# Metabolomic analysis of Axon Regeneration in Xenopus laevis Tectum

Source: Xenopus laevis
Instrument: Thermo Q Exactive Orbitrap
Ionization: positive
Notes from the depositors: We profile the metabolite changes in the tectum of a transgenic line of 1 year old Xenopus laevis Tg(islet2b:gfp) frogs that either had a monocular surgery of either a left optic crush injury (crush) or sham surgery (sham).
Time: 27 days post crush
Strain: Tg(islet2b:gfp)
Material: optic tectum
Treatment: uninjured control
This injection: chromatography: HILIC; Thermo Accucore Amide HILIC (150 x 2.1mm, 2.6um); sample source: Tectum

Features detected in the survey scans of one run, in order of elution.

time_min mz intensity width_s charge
11.49 102.091 4.3e5 4 1
11.49 83.061 2.4e5 4 -
11.60 105.042 1.2e6 4 -
11.60 102.091 2.9e5 6 -
11.60 83.061 2.7e5 4 -
11.68 74.097 9.6e5 9 -
11.68 113.107 4.9e5 4 1
11.70 104.107 2.4e5 3 -
11.74 104.107 1.5e6 7 1
11.74 74.097 9.7e5 4 1
11.74 102.092 5.2e5 3 1
11.74 83.061 2.9e5 3 1
11.75 105.042 7.3e5 3 -
11.75 113.107 6.6e5 4 -
11.75 273.166 2.2e5 5 1
11.77 167.154 2.9e5 5 -
11.82 83.061 1.7e5 4 -
11.86 167.154 2.3e5 5 -
11.91 167.154 3.2e5 6 1
11.93 74.097 7.2e5 6 -
11.93 83.061 1.8e5 4 1
11.96 284.330 1.1e6 4 1
11.96 74.097 3.6e5 7 -
11.96 273.166 2.5e5 5 -
11.96 144.982 1.8e5 4 1
12.00 102.091 3.5e5 4 1
12.00 113.107 3.2e5 4 1
12.05 74.097 3.2e5 4 1
12.07 113.107 4.6e5 6 1
12.07 83.061 2.9e5 4 1
12.07 86.097 1.7e5 4 -
12.09 284.330 1.1e6 4 1
12.09 167.154 3.4e5 9 -
12.09 273.166 2.2e5 4 1
12.09 144.982 1.8e5 4 1
12.09 279.092 1.7e5 4 1
12.10 104.107 6.4e5 4 -
12.19 113.107 3.0e5 3 -
12.19 167.154 2.9e5 7 -
12.24 284.330 1.3e6 6 1
12.24 104.107 9.3e5 4 -
12.24 105.042 2.4e5 8 -
12.24 273.166 2.2e5 6 1
12.24 298.309 1.8e5 6 1
12.35 105.042 6.8e5 6 -
12.35 74.097 5.5e5 9 -
12.37 104.107 1.6e6 4 -
12.37 74.097 1.2e6 7 -
12.45 105.042 1.4e6 7 1
12.45 102.092 1.3e6 9 1
12.45 83.061 4.7e5 6 1
12.47 113.107 6.9e5 4 1
12.47 86.097 3.5e5 5 1
12.47 102.128 2.1e5 6 1
12.47 88.112 1.8e5 5 1
12.49 273.166 4.3e5 5 1
12.49 298.309 3.1e5 5 1
12.49 282.315 2.6e5 5 1
12.49 332.330 2.5e5 5 1
12.49 167.154 2.3e5 5 -
12.49 304.299 2.2e5 5 1
12.49 279.092 2.1e5 5 1
12.49 256.299 1.9e5 5 1
12.49 217.104 1.8e5 5 1
12.49 300.325 1.8e5 5 1
12.49 313.197 1.7e5 5 1
12.52 74.097 8.1e5 5 -
12.56 104.107 8.9e5 5 -
12.61 74.097 4.0e5 7 -
12.64 74.097 1.3e6 4 -
12.64 86.097 3.2e5 6 -
12.66 284.330 1.7e6 5 1
12.66 102.092 7.5e5 6 1
12.66 113.107 3.8e5 4 1
12.66 298.309 2.7e5 5 1
12.66 273.166 2.3e5 4 1
12.66 282.315 2.1e5 5 1
12.66 332.330 2.0e5 5 1
12.66 304.299 1.8e5 5 1
12.68 74.097 1.4e6 6 -
12.68 83.061 2.1e5 7 1
12.71 104.107 1.4e6 4 -
12.71 105.042 4.8e5 4 1
12.75 74.097 4.9e5 5 -
12.77 104.107 7.0e5 7 -
12.80 74.097 8.9e5 3 -
12.82 113.107 8.4e5 4 1
12.82 83.061 8.2e5 4 1
12.82 88.112 7.5e5 5 1
12.82 105.110 6.5e5 5 1
12.82 298.309 5.6e5 5 1
12.82 332.330 4.6e5 5 1
12.82 102.128 4.6e5 6 1
12.82 282.315 4.6e5 5 1
12.82 273.166 4.3e5 4 1
12.82 304.299 3.9e5 5 1
12.82 79.990 3.8e5 3 -
12.82 167.154 3.5e5 5 1
12.82 279.092 3.1e5 5 1
12.82 300.325 3.1e5 5 1
12.82 256.299 2.7e5 5 1
12.82 352.181 2.7e5 5 1
12.82 324.150 2.0e5 5 1
12.82 217.104 1.9e5 5 1
12.82 100.112 1.8e5 5 1
12.82 146.117 1.8e5 5 1
12.82 203.175 1.8e5 5 1
12.82 111.092 1.8e5 5 1
12.85 86.097 9.2e5 4 1
12.98 105.110 5.3e5 3 1
12.98 337.145 2.0e5 3 1
12.99 105.042 1.4e6 4 1
12.99 298.309 8.5e5 3 1
12.99 113.107 7.7e5 3 1
12.99 279.092 6.4e5 3 1
12.99 332.330 6.4e5 3 1
12.99 282.315 6.2e5 3 1
12.99 273.166 5.9e5 3 1
12.99 167.154 5.6e5 4 1
12.99 304.299 5.4e5 3 1
12.99 352.181 5.1e5 3 1
12.99 83.061 4.9e5 3 1
12.99 256.299 4.2e5 3 1
12.99 300.325 4.0e5 3 1
12.99 102.128 3.6e5 4 1
12.99 324.150 3.1e5 3 1
12.99 146.117 3.0e5 3 1
12.99 217.104 2.6e5 3 1
12.99 203.175 2.4e5 3 1
12.99 144.982 2.3e5 8 1
12.99 313.197 2.2e5 3 1
12.99 296.294 2.0e5 3 1
12.99 215.125 1.8e5 3 1
12.99 118.123 1.8e5 3 1
13.03 74.097 1.4e6 5 1
13.08 279.092 4.0e5 4 1
13.08 352.181 3.5e5 4 1
13.08 324.150 2.1e5 4 1
13.10 86.097 1.1e6 4 1
13.10 298.309 6.1e5 5 1
13.10 113.107 5.6e5 4 1
13.10 88.112 5.4e5 3 1
13.10 332.330 4.9e5 5 1
13.10 282.315 4.5e5 5 -
13.10 105.110 4.3e5 3 -
13.10 83.061 4.2e5 3 -
13.10 304.299 3.9e5 5 1
13.10 273.166 3.8e5 5 1
13.10 256.299 2.9e5 5 1
13.10 79.990 2.8e5 4 -
13.10 300.325 2.8e5 5 1
13.10 146.117 2.1e5 5 -
13.10 337.145 1.8e5 3 1
13.15 74.097 1.8e6 5 -
13.15 105.042 4.4e5 5 -
13.15 88.112 3.3e5 3 -
13.19 74.097 4.3e5 4 -
13.25 74.097 1.9e6 6 1
13.25 102.092 9.8e5 3 1
13.25 298.310 9.3e5 4 1
13.25 86.097 8.4e5 3 1
13.25 282.315 6.7e5 4 1
13.25 332.330 6.5e5 4 1
13.25 167.154 6.3e5 4 1
13.25 279.093 6.2e5 4 1
13.25 105.042 5.9e5 3 1
13.25 304.299 5.4e5 4 1
13.25 113.107 5.3e5 4 1
13.25 352.181 4.6e5 4 1
13.25 273.166 4.5e5 4 1
13.25 300.325 4.2e5 4 1
13.25 256.299 3.9e5 4 1
13.25 146.117 3.9e5 4 1
13.25 105.111 3.8e5 4 1
13.25 88.112 3.8e5 3 1
13.25 324.150 2.8e5 4 1
13.25 217.104 2.4e5 4 1
13.25 296.294 2.2e5 4 1
13.25 263.088 2.1e5 4 1
13.25 203.175 2.1e5 4 1
13.25 102.128 2.0e5 5 -
13.25 337.145 1.9e5 4 1
13.25 353.144 1.7e5 4 1
13.25 215.125 1.7e5 4 1
13.25 313.198 1.7e5 4 1
13.36 104.107 1.4e6 4 -
13.36 86.097 2.0e5 4 -
13.39 104.107 8.1e5 5 -
13.46 298.309 9.3e5 4 1
13.46 279.092 6.4e5 4 1
13.46 83.061 6.4e5 4 1
13.46 332.330 6.3e5 4 1
13.46 282.315 6.3e5 4 1
13.46 113.107 6.0e5 4 1
13.46 352.181 6.0e5 4 1
13.46 304.299 5.3e5 4 1
13.46 102.128 4.9e5 4 1
13.46 146.117 4.0e5 4 1
13.46 300.325 4.0e5 4 1
13.46 324.150 3.8e5 4 1
13.46 79.990 3.7e5 4 1
13.46 256.299 3.5e5 4 1
13.46 75.100 2.8e5 4 -
13.46 296.294 2.2e5 4 1
13.46 118.123 1.8e5 4 1
13.46 353.144 1.7e5 4 1
13.48 74.097 8.8e5 9 -
13.53 74.097 1.0e6 5 -
13.57 104.107 7.8e5 7 -
13.59 102.092 1.8e6 3 -
13.59 146.117 7.6e5 6 1
13.59 132.102 3.3e5 6 -
13.59 217.104 3.0e5 5 -
13.59 118.123 2.7e5 8 -
13.59 153.138 2.2e5 6 1
13.59 126.128 1.9e5 6 1
13.60 299.313 3.0e5 8 -
13.62 105.042 2.1e6 5 -
13.62 88.112 1.3e6 5 -
13.62 83.061 8.1e5 6 1
13.62 304.299 7.9e5 6 -
13.62 352.182 7.8e5 5 -
13.62 324.150 4.8e5 5 1
13.62 337.146 2.0e5 5 -
13.62 100.112 1.9e5 7 -
13.67 79.990 5.2e5 7 1
13.73 282.315 2.0e6 4 1
13.73 167.154 1.9e6 4 1
13.73 332.330 1.9e6 4 1
13.73 279.093 1.8e6 4 1
13.73 146.117 1.7e6 4 1
13.73 304.299 1.5e6 4 1
13.73 113.107 1.5e6 4 1
13.73 88.112 1.4e6 4 1
13.73 352.182 1.4e6 4 1
13.73 300.325 1.3e6 4 1
13.73 273.167 1.2e6 4 1
13.73 105.111 1.2e6 4 1
13.73 256.299 1.2e6 4 1
13.73 324.150 7.8e5 4 1
13.73 132.102 7.7e5 4 1
13.73 296.294 7.2e5 4 1
13.73 203.175 7.0e5 4 1
13.73 217.104 6.6e5 4 1
13.73 263.088 6.3e5 4 1
13.73 118.123 5.5e5 4 1
13.73 144.982 5.3e5 4 -
13.73 353.144 5.3e5 4 1
13.73 215.125 5.0e5 4 1
13.73 102.128 5.0e5 4 -
13.73 125.107 4.7e5 4 1
13.73 360.362 4.7e5 4 1
13.73 153.138 4.7e5 4 1
13.73 313.198 4.6e5 4 1
13.73 130.159 4.5e5 4 1
13.73 312.289 4.1e5 4 1
13.73 126.128 4.1e5 4 -
13.73 116.107 4.0e5 4 -
13.73 111.092 3.8e5 4 1
13.73 346.310 3.7e5 4 1
13.73 139.123 3.6e5 4 1
13.73 337.146 3.6e5 4 1
13.73 261.130 3.5e5 4 -
13.73 305.156 3.2e5 4 1
13.73 277.113 3.1e5 4 1
13.73 119.118 3.1e5 4 -
13.73 196.206 2.8e5 4 1
13.73 280.299 2.8e5 4 1
13.73 270.278 2.8e5 4 1
13.73 318.278 2.7e5 4 -
13.73 155.144 2.6e5 4 -
13.73 255.156 2.4e5 4 1
13.73 193.133 2.4e5 4 -
13.73 146.980 2.3e5 3 -
13.73 553.312 2.3e5 4 1
13.73 597.339 2.3e5 4 1
13.73 314.305 2.2e5 4 1
13.73 158.154 2.2e5 4 -
13.73 296.242 2.1e5 4 1
13.73 240.180 2.1e5 4 -
13.73 331.208 2.0e5 4 1
13.73 576.409 2.0e5 4 1
13.73 226.951 2.0e5 4 -
13.73 100.112 2.0e5 4 -
13.73 318.291 2.0e5 4 1
13.73 532.383 2.0e5 4 1
13.73 330.315 1.9e5 4 1
13.73 182.190 1.9e5 4 -
13.73 641.365 1.8e5 4 1
13.73 114.128 1.8e5 4 -
13.73 141.138 1.7e5 4 -
13.73 118.086 1.7e5 4 -
13.81 298.310 2.0e6 4 1
13.81 86.097 1.6e6 4 1
13.81 102.092 1.5e6 4 1
13.81 167.154 1.4e6 4 1
13.81 279.093 1.4e6 4 1
13.81 332.330 1.3e6 4 1
13.81 282.315 1.2e6 4 1
13.81 113.107 1.2e6 4 1
13.81 146.117 1.2e6 4 1
13.81 352.181 1.1e6 4 1
13.81 304.299 1.0e6 4 1
13.81 105.042 9.9e5 4 1
13.81 273.166 9.9e5 4 1
13.81 300.325 8.4e5 4 1
13.81 256.299 7.3e5 4 1
13.81 105.111 6.1e5 3 1
13.81 132.102 6.1e5 4 1
13.81 324.150 5.5e5 4 1
13.81 203.175 4.9e5 4 1
13.81 215.125 4.9e5 4 1
13.81 296.294 4.8e5 4 1
13.81 263.088 4.4e5 4 1
13.81 144.982 4.4e5 4 1
13.81 125.107 4.2e5 4 -
13.81 118.123 3.9e5 4 -
13.81 353.144 3.8e5 4 1
13.81 313.198 3.6e5 4 1
13.81 360.361 3.3e5 4 1
13.81 111.092 3.1e5 4 -
13.81 337.145 3.1e5 3 1
13.81 102.128 3.1e5 4 -
13.81 312.289 3.1e5 4 1
13.81 153.138 3.0e5 4 -
13.81 116.107 2.8e5 4 -
13.81 130.159 2.7e5 4 -
13.81 139.123 2.6e5 4 1
13.81 126.128 2.5e5 4 -
13.81 346.309 2.4e5 4 1
13.81 119.118 2.4e5 4 -
13.81 261.130 2.3e5 4 -
13.81 118.086 2.2e5 4 -
13.81 196.206 2.2e5 4 1
13.81 305.156 2.0e5 4 -
13.81 155.144 2.0e5 4 -
13.81 193.133 1.9e5 4 -
13.81 255.156 1.9e5 4 -
13.81 277.113 1.9e5 4 1
13.81 318.278 1.8e5 4 1
13.88 79.990 3.4e5 3 -
13.90 102.091 1.9e6 6 1
13.90 105.042 1.5e6 6 1
13.90 88.112 9.7e5 5 1
13.90 83.061 7.2e5 4 1
13.90 102.128 2.6e5 6 1
13.90 87.092 2.4e5 5 -
13.94 144.982 4.2e5 5 -
13.94 313.197 2.5e5 7 1
13.94 277.113 1.9e5 6 1
13.94 146.980 1.9e5 5 -
13.95 298.309 1.9e6 7 1
13.95 332.330 1.4e6 7 1
13.95 167.154 1.2e6 7 1
13.95 279.092 1.2e6 7 1
13.95 113.107 1.2e6 7 1
13.95 282.315 1.2e6 7 1
13.95 304.299 1.1e6 7 1
13.95 352.181 1.0e6 7 1
13.95 146.117 1.0e6 7 1
13.95 300.325 8.6e5 7 1
13.95 273.166 7.9e5 7 1
13.95 256.299 6.6e5 7 1
13.95 324.150 5.8e5 7 1
13.95 296.294 5.0e5 7 1
13.95 132.102 4.9e5 7 1
13.95 263.088 4.5e5 7 1
13.95 217.104 4.5e5 7 1
13.95 125.107 4.0e5 7 -
13.95 203.175 3.9e5 7 1
13.95 353.144 3.9e5 7 1
13.95 118.123 3.8e5 7 1
13.95 360.361 3.7e5 6 1
13.95 111.092 3.4e5 7 1
13.95 153.138 3.2e5 7 1
13.95 312.289 3.0e5 7 1
13.95 215.125 2.8e5 7 1
13.95 130.159 2.7e5 5 1
13.95 116.107 2.5e5 7 -
13.95 337.145 2.4e5 7 1
13.95 126.128 2.4e5 7 1
13.95 346.309 2.3e5 6 1
13.95 139.123 2.2e5 7 1
13.95 261.130 2.1e5 7 1
13.95 305.156 2.0e5 7 -
13.95 553.312 1.9e5 7 -
13.95 196.205 1.9e5 7 -
13.95 318.278 1.8e5 7 1
13.95 597.338 1.8e5 6 1
13.95 193.133 1.8e5 7 1
13.95 119.118 1.8e5 7 -
13.95 270.278 1.8e5 6 1
13.95 641.364 1.7e5 7 1
14.06 273.167 1.4e6 3 1
14.06 217.104 7.7e5 3 -
14.06 313.198 5.2e5 3 1
14.06 261.130 4.4e5 3 1
14.06 305.156 4.3e5 3 -
14.06 196.206 3.8e5 3 -
14.06 255.156 2.6e5 3 1
